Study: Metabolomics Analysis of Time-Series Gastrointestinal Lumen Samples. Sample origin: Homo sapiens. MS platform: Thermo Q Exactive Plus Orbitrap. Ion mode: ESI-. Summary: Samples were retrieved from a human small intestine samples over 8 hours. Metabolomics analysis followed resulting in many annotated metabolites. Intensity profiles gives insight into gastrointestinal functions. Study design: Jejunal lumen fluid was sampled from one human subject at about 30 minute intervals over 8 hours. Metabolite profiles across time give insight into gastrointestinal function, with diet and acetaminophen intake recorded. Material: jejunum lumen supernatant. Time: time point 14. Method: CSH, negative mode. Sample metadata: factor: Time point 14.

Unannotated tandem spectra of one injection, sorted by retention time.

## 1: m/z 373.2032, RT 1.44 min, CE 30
**strong [>30%]** 277.2159
**medium [5-30%]** 197.0631

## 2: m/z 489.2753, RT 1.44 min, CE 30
**strong [>30%]** 283.1090

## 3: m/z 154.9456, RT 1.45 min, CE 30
**strong [>30%]** 154.9456
**weak [<5%]** 83.9400 136.1318 143.1772 146.8840

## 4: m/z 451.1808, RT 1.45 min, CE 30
**strong [>30%]** 154.9456 172.9561
**medium [5-30%]** 277.2156

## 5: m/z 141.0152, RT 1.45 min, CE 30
**strong [>30%]** 71.5811 77.9717 81.3850 98.9041 137.5417

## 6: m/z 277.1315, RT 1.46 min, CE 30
**strong [>30%]** 198.0440

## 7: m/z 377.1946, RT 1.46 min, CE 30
**strong [>30%]** 98.9702 277.2160
**medium [5-30%]** 279.2226

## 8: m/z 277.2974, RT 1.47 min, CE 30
**strong [>30%]** 233.2264 259.2062 275.2007

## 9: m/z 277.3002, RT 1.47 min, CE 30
**strong [>30%]** 233.2262 259.2061 275.2025

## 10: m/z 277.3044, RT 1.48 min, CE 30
**strong [>30%]** 233.2262 259.2046 275.2003

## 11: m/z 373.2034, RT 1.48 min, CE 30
**strong [>30%]** 277.2159

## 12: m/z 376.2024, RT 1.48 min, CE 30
**strong [>30%]** 277.2164 278.2196

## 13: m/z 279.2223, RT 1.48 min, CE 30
**strong [>30%]** 279.2224
**weak [<5%]** 201.2397

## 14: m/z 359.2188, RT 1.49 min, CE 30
**strong [>30%]** 277.2160
**medium [5-30%]** 359.2188

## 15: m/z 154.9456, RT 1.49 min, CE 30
**strong [>30%]** 154.9457

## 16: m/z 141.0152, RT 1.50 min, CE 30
**strong [>30%]** 70.2789 88.2699 93.8270 126.7180 141.0187

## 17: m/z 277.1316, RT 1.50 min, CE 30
**strong [>30%]** 259.2063

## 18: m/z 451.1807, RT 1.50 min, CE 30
**strong [>30%]** 154.9457 172.9563
**medium [5-30%]** 277.2157

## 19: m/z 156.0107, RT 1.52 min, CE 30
**strong [>30%]** 92.0489 156.0108
**weak [<5%]** 79.9794

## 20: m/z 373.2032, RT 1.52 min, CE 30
**strong [>30%]** 277.2164
**medium [5-30%]** 200.0697

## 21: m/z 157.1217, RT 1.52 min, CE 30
**strong [>30%]** 157.1217
**medium [5-30%]** 96.9742 113.9247
**weak [<5%]** 93.0520 144.8342

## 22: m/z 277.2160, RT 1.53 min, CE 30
**strong [>30%]** 277.2160
**weak [<5%]** 259.2067

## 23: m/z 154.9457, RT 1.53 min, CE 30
**strong [>30%]** 154.9457
**weak [<5%]** 72.9914

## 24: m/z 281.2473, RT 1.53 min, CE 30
**strong [>30%]** 281.2473
**weak [<5%]** 173.0593

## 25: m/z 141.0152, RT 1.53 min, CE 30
**strong [>30%]** 87.6344 100.5152 106.8068

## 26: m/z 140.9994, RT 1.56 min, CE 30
**strong [>30%]** 120.4017

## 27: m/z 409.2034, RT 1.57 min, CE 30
**strong [>30%]** 313.2157 391.2332

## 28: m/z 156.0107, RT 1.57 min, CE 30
**strong [>30%]** 92.0489 156.0108

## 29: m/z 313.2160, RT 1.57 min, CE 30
**strong [>30%]** 313.2159
**weak [<5%]** 78.3018

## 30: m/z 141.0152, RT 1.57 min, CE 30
**strong [>30%]** 71.0489 92.0405

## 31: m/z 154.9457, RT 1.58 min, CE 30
**strong [>30%]** 154.9457
**weak [<5%]** 72.9915 82.9688 116.1241

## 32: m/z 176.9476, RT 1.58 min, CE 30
**strong [>30%]** 156.9413
**medium [5-30%]** 94.9789 158.9370 176.9471

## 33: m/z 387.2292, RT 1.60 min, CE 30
**strong [>30%]** 110.0670 174.8589 203.0867 222.9323 240.1758 252.2908

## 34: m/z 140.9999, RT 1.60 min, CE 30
**strong [>30%]** 84.1901 121.6838

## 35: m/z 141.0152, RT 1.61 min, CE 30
**strong [>30%]** 77.9279 98.3053 99.3618 106.8080 141.0181

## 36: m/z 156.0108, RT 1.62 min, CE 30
**strong [>30%]** 92.0489 156.0108
**medium [5-30%]** 79.9793
**weak [<5%]** 78.9715

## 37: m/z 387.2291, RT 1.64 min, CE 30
**strong [>30%]** 141.1263 200.0690 222.9320 248.2808 356.7391

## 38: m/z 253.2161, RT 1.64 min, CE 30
**strong [>30%]** 253.2160
**weak [<5%]** 253.2657 253.2809

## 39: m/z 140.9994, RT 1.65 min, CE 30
**strong [>30%]** 90.1878 107.1494 121.6049

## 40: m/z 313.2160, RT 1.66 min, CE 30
**strong [>30%]** 313.2159
**weak [<5%]** 313.1270 313.2826 313.2999

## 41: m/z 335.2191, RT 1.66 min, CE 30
**strong [>30%]** 253.2161
**medium [5-30%]** 161.0228 335.2189
**weak [<5%]** 135.0435

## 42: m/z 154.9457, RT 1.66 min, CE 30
**strong [>30%]** 154.9456
**weak [<5%]** 72.9910

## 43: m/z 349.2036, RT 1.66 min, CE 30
**strong [>30%]** 253.2160

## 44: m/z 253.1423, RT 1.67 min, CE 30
**strong [>30%]** 253.2160
**weak [<5%]** 253.1333 253.2661 253.2795

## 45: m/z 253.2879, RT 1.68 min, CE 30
**strong [>30%]** 253.2160
**weak [<5%]** 253.1529 253.2789 253.2968

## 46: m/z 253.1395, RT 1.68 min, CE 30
**strong [>30%]** 253.2159
**weak [<5%]** 253.1538 253.1660 253.2655 253.2799 253.2950

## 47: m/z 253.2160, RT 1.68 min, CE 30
**strong [>30%]** 253.2160
**weak [<5%]** 253.1523 253.2983

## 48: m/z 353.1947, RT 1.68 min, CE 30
**strong [>30%]** 98.9702 253.2161
**medium [5-30%]** 173.0441 179.0341 191.0545

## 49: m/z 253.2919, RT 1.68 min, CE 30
**strong [>30%]** 253.2160
**weak [<5%]** 253.1385 253.1516 253.2649 253.2776

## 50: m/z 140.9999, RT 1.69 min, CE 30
**strong [>30%]** 90.3502 121.1870

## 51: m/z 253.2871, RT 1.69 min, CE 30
**strong [>30%]** 197.9149

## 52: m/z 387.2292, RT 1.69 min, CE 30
**strong [>30%]** 70.9666 76.4885 80.8630 202.2163 222.9320

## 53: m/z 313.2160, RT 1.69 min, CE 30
**strong [>30%]** 313.2159
**weak [<5%]** 78.3018

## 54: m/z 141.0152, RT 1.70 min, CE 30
**strong [>30%]** 77.3654

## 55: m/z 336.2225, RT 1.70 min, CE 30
**strong [>30%]** 254.2195
**medium [5-30%]** 253.2157 336.2221

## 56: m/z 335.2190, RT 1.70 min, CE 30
**strong [>30%]** 253.2160
**medium [5-30%]** 161.0228 335.2189

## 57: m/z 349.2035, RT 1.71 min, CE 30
**strong [>30%]** 253.2161

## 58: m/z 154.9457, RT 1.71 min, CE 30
**strong [>30%]** 154.9457

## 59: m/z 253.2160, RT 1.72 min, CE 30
**strong [>30%]** 253.2160
**weak [<5%]** 197.6825

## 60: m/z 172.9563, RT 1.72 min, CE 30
**strong [>30%]** 154.9457
**medium [5-30%]** 172.9563
